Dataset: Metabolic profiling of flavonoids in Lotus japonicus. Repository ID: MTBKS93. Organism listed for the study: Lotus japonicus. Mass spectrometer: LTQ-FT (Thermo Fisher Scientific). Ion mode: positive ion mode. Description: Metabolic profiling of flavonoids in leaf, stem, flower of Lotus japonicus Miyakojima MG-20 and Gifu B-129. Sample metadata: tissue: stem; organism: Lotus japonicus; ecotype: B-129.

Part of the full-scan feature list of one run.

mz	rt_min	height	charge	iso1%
252.2158	42.90	2.2e4	-	-
463.3164	42.92	2.5e4	-	-
943.5326	42.92	2.3e4	1	55
593.2472	42.94	2.3e4	-	-
272.1925	42.95	5.6e4	-	-
1062.5568	42.95	2.1e4	-	-
667.3007	42.96	2.5e4	-	-
617.4081	42.96	2.3e4	1	40
305.1583	42.98	2.5e4	-	-
406.1338	42.98	2.5e4	-	-
510.2570	43.00	2.4e4	-	-
975.5231	43.01	7.0e4	1	47
267.2370	43.05	3.2e4	-	-
295.2685	43.06	1.0e5	1	9
1107.5670	43.09	2.2e4	-	-
284.2079	43.10	4.3e4	-	-
272.1924	43.12	6.7e4	-	-
533.2256	43.12	2.7e4	-	-
665.2853	43.15	6.1e4	1	38
688.2460	43.15	2.5e4	1	44
989.3339	43.17	3.2e4	-	-
328.2344	43.18	3.9e4	-	-
272.1924	43.20	6.2e4	1	10
250.2104	43.20	5.1e4	-	-
253.2213	43.20	2.4e4	-	-
477.1051	43.24	1.1e5	1	25
449.1100	43.24	6.0e4	1	20
284.2079	43.26	5.3e4	1	13
452.2430	43.29	2.2e4	-	-
858.2875	43.31	7.1e4	1	47
841.2972	43.31	5.5e4	1	45
348.5989	43.32	2.2e4	-	-
376.0342	43.34	2.8e4	-	-
284.2080	43.35	4.8e4	-	-
401.1826	43.35	2.6e4	-	-
742.2606	43.37	4.1e4	1	29
425.0948	43.37	3.5e4	-	-
751.1221	43.37	2.8e4	1	33
521.1683	43.39	1.3e5	1	30
759.1163	43.39	9.1e4	1	34
679.1915	43.39	8.1e4	1	34
388.5910	43.39	7.6e4	2	29
348.6016	43.39	5.1e4	2	23
716.1758	43.39	3.9e4	2	60
661.1808	43.39	3.1e4	-	-
735.1491	43.39	2.4e4	-	-
357.1167	43.39	2.1e4	2	47
348.6031	43.40	3.8e4	2	30
357.1148	43.40	2.7e4	2	37
763.1114	43.40	2.7e4	-	-
741.1666	43.40	2.4e4	-	-
273.1133	43.40	2.1e4	-	-
272.1925	43.46	7.0e4	-	-
783.4586	43.48	2.3e4	1	47
295.2685	43.52	1.0e5	-	-
459.2248	43.52	1.0e5	1	26
1109.1019	43.52	2.8e4	2	78
476.2518	43.52	2.1e4	-	-
1102.5642	43.54	9.0e4	2	126
545.7925	43.54	8.7e4	2	57
546.2891	43.54	6.8e4	-	-
585.7755	43.54	5.9e4	-	-
959.5291	43.54	4.7e4	1	63
545.7778	43.54	4.1e4	2	54
261.1320	43.54	3.6e4	-	-
378.0314	43.54	2.9e4	-	-
1091.4782	43.54	2.9e4	1	65
1100.0864	43.55	8.5e4	2	118
1092.5052	43.55	3.0e4	1	28
376.0342	43.55	2.9e4	-	-
712.3272	43.55	2.7e4	2	76
305.1584	43.55	2.7e4	-	-
545.7872	43.57	1.2e5	2	41
945.5134	43.57	8.6e4	1	53
1110.5470	43.57	3.5e4	2	110
363.8632	43.57	2.5e4	3	52
546.7912	43.57	2.1e4	-	-
465.2353	43.60	1.3e5	1	24
1113.5550	43.60	1.1e5	1	58
586.2773	43.60	3.9e4	-	-
1108.5993	43.60	2.8e4	-	-
378.0311	43.60	2.5e4	-	-
1136.6317	43.60	2.4e4	1	53
482.2620	43.62	1.0e5	1	18
447.2246	43.62	4.5e4	1	25
487.2174	43.63	5.6e4	-	-
376.0342	43.63	2.9e4	-	-
1091.4981	43.66	3.0e4	-	-
271.1852	43.68	2.3e4	-	-
1157.5437	43.72	2.2e4	1	61
1121.5831	43.74	1.1e5	1	64
378.0311	43.74	2.3e4	-	-
272.1924	43.77	7.6e4	-	-
295.2685	43.79	8.3e4	-	-
250.2104	43.79	5.5e4	-	-
267.2370	43.79	3.7e4	-	-
973.5071	43.79	2.4e4	-	-
506.3670	43.79	2.1e4	-	-
272.1925	43.83	6.3e4	-	-
496.2413	43.88	2.2e4	-	-
252.2179	43.89	1.5e5	-	-
284.2079	43.89	4.6e4	-	-
461.2038	43.89	4.4e4	1	23
688.2459	43.91	2.1e4	-	-
1093.3625	43.92	3.3e4	1	52
767.2591	43.92	2.8e4	1	52
549.1267	43.94	4.4e4	1	29
1077.5560	43.94	2.9e4	1	65
813.2651	43.94	2.8e4	-	-
844.2707	43.96	2.4e4	1	56
1105.5509	43.97	4.6e4	1	61
570.2423	43.97	2.2e4	-	-
284.2079	44.00	5.4e4	-	-
747.3476	44.00	2.9e4	1	34
378.0311	44.00	2.4e4	-	-
560.2367	44.02	6.4e4	1	28
565.1922	44.05	3.1e4	1	35
605.3200	44.05	2.3e4	1	33
250.2104	44.07	4.9e4	-	-
1103.5715	44.07	4.0e4	1	55
476.2514	44.07	2.5e4	-	-
459.2246	44.08	2.7e4	-	-
474.2357	44.13	3.3e4	1	25
624.3096	44.14	2.1e4	2	62
457.2090	44.16	6.9e4	1	26
1128.4006	44.17	6.4e4	1	61
1197.3589	44.17	2.3e4	1	57
1045.3410	44.19	3.6e4	1	61
305.1583	44.19	2.4e4	-	-
897.2876	44.20	2.7e4	1	44
344.2294	44.24	2.1e4	-	-
295.2685	44.27	8.5e4	-	-
407.0838	44.27	2.1e4	-	-
615.1295	44.28	3.6e4	-	-
250.2104	44.30	4.9e4	-	-
294.2614	44.30	3.0e4	-	-
705.2043	44.31	2.8e4	-	-
700.2487	44.35	6.8e4	1	32
560.2367	44.37	6.7e4	1	29
1077.5557	44.37	4.1e4	1	61
565.1922	44.37	3.2e4	1	34
284.2079	44.39	4.5e4	-	-
368.1932	44.41	2.3e4	-	-
250.2104	44.45	5.0e4	-	-
533.1316	44.47	3.1e4	1	20
1133.3564	44.48	4.4e4	1	57
378.0311	44.48	2.6e4	-	-
575.1628	44.50	3.3e4	2	74
1121.5829	44.52	6.7e4	1	54
294.2601	44.52	2.2e4	-	-
295.2685	44.53	8.2e4	-	-
250.2104	44.56	4.6e4	-	-
651.2766	44.57	4.6e4	-	-
663.7563	44.59	2.3e4	-	-
681.2622	44.59	2.1e4	2	75
315.6500	44.61	6.8e4	2	25
315.6512	44.61	5.9e4	2	29
261.1320	44.61	3.3e4	-	-
685.2597	44.61	3.3e4	2	59
630.8014	44.61	3.1e4	-	-
658.7614	44.61	2.2e4	-	-
630.7864	44.61	2.1e4	-	-
315.9011	44.62	4.2e4	-	-
315.6469	44.62	2.3e4	2	35
1099.5393	44.64	2.7e4	-	-
378.0312	44.64	2.7e4	-	-
250.2104	44.65	5.8e4	-	-
662.2567	44.65	5.7e4	2	61
663.2540	44.65	3.1e4	-	-
658.2596	44.65	2.6e4	-	-
953.4817	44.68	7.7e4	1	53
284.2079	44.68	3.9e4	-	-
558.2700	44.68	3.1e4	2	67
315.6523	44.72	2.9e4	-	-
1061.5612	44.72	2.3e4	1	72
467.1934	44.72	2.1e4	-	-
272.1925	44.74	6.7e4	-	-
250.2104	44.74	5.3e4	-	-
485.3132	44.74	2.7e4	-	-
980.3831	44.78	8.7e4	1	51
261.1319	44.78	2.8e4	-	-
985.3383	44.79	4.5e4	1	56
377.0431	44.81	8.7e4	-	-
744.2388	44.91	6.8e4	1	32
749.1943	44.91	4.1e4	1	30
295.2685	44.93	8.9e4	1	9
284.2080	44.93	4.4e4	-	-
1105.5509	44.93	2.1e4	1	73
378.0311	44.96	2.7e4	-	-
305.1583	44.96	2.5e4	-	-
593.2472	44.96	2.1e4	-	-
726.3009	44.98	5.1e4	1	38
709.2742	45.00	5.4e4	1	34
731.2564	45.00	2.6e4	1	40
378.0311	45.01	2.6e4	-	-
381.0372	45.02	3.0e4	-	-
267.2371	45.06	4.0e4	-	-
252.2179	45.09	1.3e5	-	-
295.2685	45.09	8.4e4	-	-
549.1267	45.09	8.2e4	1	30
328.2344	45.09	3.1e4	-	-
250.2104	45.12	5.5e4	-	-
649.2906	45.13	2.5e4	-	-
967.4944	45.16	3.5e4	1	56
1061.5242	45.16	2.5e4	1	51
987.4861	45.16	2.4e4	-	-
252.2179	45.23	1.3e5	-	-
295.2685	45.23	9.0e4	1	9
284.2079	45.23	4.3e4	-	-
690.3371	45.23	3.4e4	1	36
695.2923	45.23	2.3e4	-	-
1075.3522	45.24	2.3e4	1	74
973.5072	45.26	5.5e4	1	52
719.2950	45.26	5.3e4	1	29
250.2104	45.26	4.8e4	-	-
305.1583	45.26	2.7e4	-	-
252.2180	45.29	1.2e5	-	-
686.2694	45.29	2.3e4	-	-
1075.5769	45.32	2.4e4	1	53
946.0146	45.34	3.5e4	1	29
413.1801	45.35	2.7e4	-	-
261.1319	45.37	3.6e4	-	-
408.2247	45.40	4.2e4	-	-
271.1853	45.40	2.2e4	-	-
250.2104	45.41	5.5e4	-	-
272.1925	45.44	7.5e4	1	9
651.3060	45.46	8.9e4	1	39
1105.5863	45.46	2.8e4	1	56
252.2180	45.47	1.3e5	-	-
1121.5826	45.47	2.1e4	1	51
271.1854	45.49	2.4e4	-	-
791.2803	45.52	2.6e4	-	-
1093.3634	45.55	2.1e4	1	57
1105.5509	45.58	3.8e4	1	53
1119.5676	45.58	3.3e4	1	58
294.2613	45.58	2.6e4	-	-
885.3604	45.61	8.6e4	1	47
1087.4942	45.63	3.3e4	-	-
378.0312	45.63	2.6e4	-	-
250.2104	45.64	5.8e4	-	-
284.2080	45.64	4.4e4	-	-
498.1883	45.64	3.3e4	-	-
501.1870	45.64	2.7e4	1	21
1049.5257	45.64	2.5e4	1	79
979.4067	45.66	1.2e5	1	46
974.4512	45.66	1.2e5	1	53
957.4251	45.66	7.6e4	1	52
973.5073	45.66	7.6e4	1	47
533.1344	45.66	5.4e4	1	20
524.2730	45.66	4.4e4	1	23
545.1244	45.66	4.0e4	-	-
517.1619	45.66	3.8e4	1	19
1019.3390	45.66	3.7e4	1	39
995.3719	45.66	2.2e4	-	-
541.1287	45.67	1.1e5	1	21
939.4140	45.67	2.8e4	1	41
523.1793	45.69	3.1e4	-	-
376.0342	45.69	3.1e4	-	-
261.1320	45.69	2.8e4	-	-
1050.0270	45.69	2.3e4	-	-
300.2030	45.71	2.1e4	-	-
719.2953	45.72	5.1e4	1	36
913.4498	45.74	2.7e4	1	46
261.1319	45.75	3.3e4	-	-
305.1584	45.75	3.2e4	-	-
250.2104	45.77	5.6e4	-	-
927.2981	45.78	6.7e4	1	52
606.3517	45.81	2.4e4	-	-
295.2685	45.83	8.6e4	-	-
267.2370	45.83	4.0e4	-	-
1075.5760	45.83	3.1e4	1	65
429.1775	45.83	2.4e4	-	-
371.1505	45.88	4.5e4	1	23
647.2745	45.89	5.0e4	1	33
284.2079	45.89	4.3e4	-	-
328.2344	45.95	3.0e4	-	-
627.3152	45.95	2.1e4	2	69
272.1925	45.97	7.7e4	-	-
465.2352	45.97	3.7e4	1	28
649.2901	45.97	2.7e4	-	-
252.2179	46.02	1.3e5	-	-
295.2685	46.02	8.1e4	1	9
378.0311	46.02	2.7e4	1	16
452.1936	46.09	6.6e4	1	21
435.1670	46.09	6.5e4	1	25
295.2684	46.11	8.3e4	-	-
250.2104	46.16	5.0e4	-	-
344.2294	46.21	2.5e4	-	-
650.2730	46.23	5.2e4	2	58
261.1319	46.23	3.6e4	-	-
271.1854	46.23	2.5e4	-	-
295.2685	46.27	8.7e4	1	9
305.1583	46.27	2.4e4	-	-
392.1931	46.30	2.2e4	-	-
959.5275	46.31	3.0e4	1	57
442.2090	46.33	3.4e4	-	-
300.2029	46.34	2.4e4	-	-
295.2684	46.36	8.6e4	-	-
284.2079	46.36	4.1e4	-	-
272.1924	46.37	7.5e4	-	-
1107.5658	46.40	5.3e4	1	48
271.1854	46.40	2.6e4	-	-
252.2179	46.44	1.1e5	-	-
294.2610	46.45	2.5e4	-	-
267.2370	46.47	3.7e4	-	-
261.1319	46.50	3.2e4	-	-
376.0341	46.50	2.9e4	-	-
252.2179	46.55	1.2e5	-	-
325.6538	46.59	2.4e4	2	34
673.2880	46.61	8.4e4	1	31
563.1060	46.61	8.3e4	1	27
683.3885	46.61	2.5e4	-	-
325.6554	46.61	2.3e4	2	35
365.6433	46.62	2.2e4	-	-
250.2104	46.64	5.6e4	-	-
252.2179	46.67	1.3e5	-	-
284.2079	46.67	4.3e4	1	22
261.1319	46.67	3.4e4	-	-
305.1583	46.67	2.9e4	-	-
1127.5697	46.67	2.8e4	1	64
1105.5400	46.67	2.1e4	1	58
413.2189	46.68	9.8e4	1	21
269.1758	46.68	3.6e4	-	-
919.4571	46.68	2.3e4	-	-
1119.5670	46.70	5.2e4	1	51
592.7829	46.70	2.9e4	2	64
477.1989	46.71	2.9e4	-	-
341.1397	46.79	8.5e4	1	23
250.2104	46.79	4.6e4	-	-
295.2685	46.82	8.9e4	-	-
261.1319	46.82	3.4e4	-	-
328.2343	46.82	3.0e4	-	-
252.2179	46.84	1.2e5	1	14
267.2370	46.88	3.8e4	-	-
332.0848	46.88	2.6e4	-	-
272.1924	46.92	7.7e4	1	10
759.3113	46.96	3.3e4	1	36
328.2343	46.96	3.0e4	-	-
540.9495	46.96	2.8e4	-	-
776.3378	46.96	2.5e4	1	52
649.3101	47.01	7.0e4	1	31
666.3369	47.01	2.9e4	-	-
671.2923	47.01	2.3e4	-	-
295.2685	47.03	8.3e4	1	9
284.2079	47.04	4.2e4	-	-
827.4474	47.12	4.1e4	1	48
585.0882	47.12	2.7e4	1	27
328.2343	47.12	2.6e4	-	-
1045.5284	47.12	2.2e4	1	63
252.2179	47.13	1.2e5	-	-
382.0309	47.13	2.1e4	-	-
261.1319	47.17	3.3e4	1	16
989.3510	47.19	8.5e4	1	56
271.1855	47.19	2.7e4	-	-
1105.5499	47.24	5.7e4	1	56
267.2370	47.26	4.0e4	-	-
252.2179	47.27	1.1e5	-	-
647.1980	47.29	8.1e4	1	35
465.1776	47.29	3.8e4	1	24
295.2684	47.31	9.0e4	-	-
959.5280	47.31	8.0e4	1	61
627.3258	47.32	2.4e4	-	-
379.0402	47.35	9.1e4	-	-
284.2079	47.35	4.3e4	-	-
857.3497	47.40	2.1e4	-	-
377.0431	47.41	9.2e4	-	-
252.2179	47.43	1.2e5	1	13
300.2029	47.43	2.2e4	-	-
294.2597	47.45	2.4e4	-	-
295.2685	47.46	9.4e4	-	-
1011.3540	47.49	3.9e4	1	54
1006.3988	47.50	5.9e4	1	59
272.1924	47.54	7.3e4	1	6
376.0340	47.54	3.2e4	-	-
811.9241	47.54	3.1e4	-	-
328.2344	47.55	3.1e4	-	-
854.4432	47.57	5.1e4	1	34
859.3987	47.57	3.4e4	1	48
801.3952	47.57	3.4e4	1	43
819.4061	47.59	2.9e4	1	36
261.1319	47.63	3.5e4	-	-
271.1854	47.64	2.5e4	-	-
294.2598	47.64	2.3e4	-	-
549.1267	47.68	3.2e4	1	34
295.2684	47.69	8.6e4	-	-
284.2079	47.71	4.6e4	-	-
769.3894	47.71	2.5e4	1	52
267.2370	47.73	4.2e4	-	-
252.2179	47.77	1.2e5	-	-
607.2180	47.77	8.0e4	1	32
602.2627	47.77	7.4e4	1	36
840.3335	47.77	3.4e4	1	60
805.2960	47.78	9.0e4	1	48
250.2104	47.78	5.2e4	-	-
845.2887	47.80	2.1e4	-	-
295.2684	47.83	9.0e4	-	-
475.2195	47.83	4.5e4	1	27
515.2123	47.83	3.6e4	-	-
510.2569	47.85	4.4e4	1	26
493.2303	47.85	3.6e4	1	29
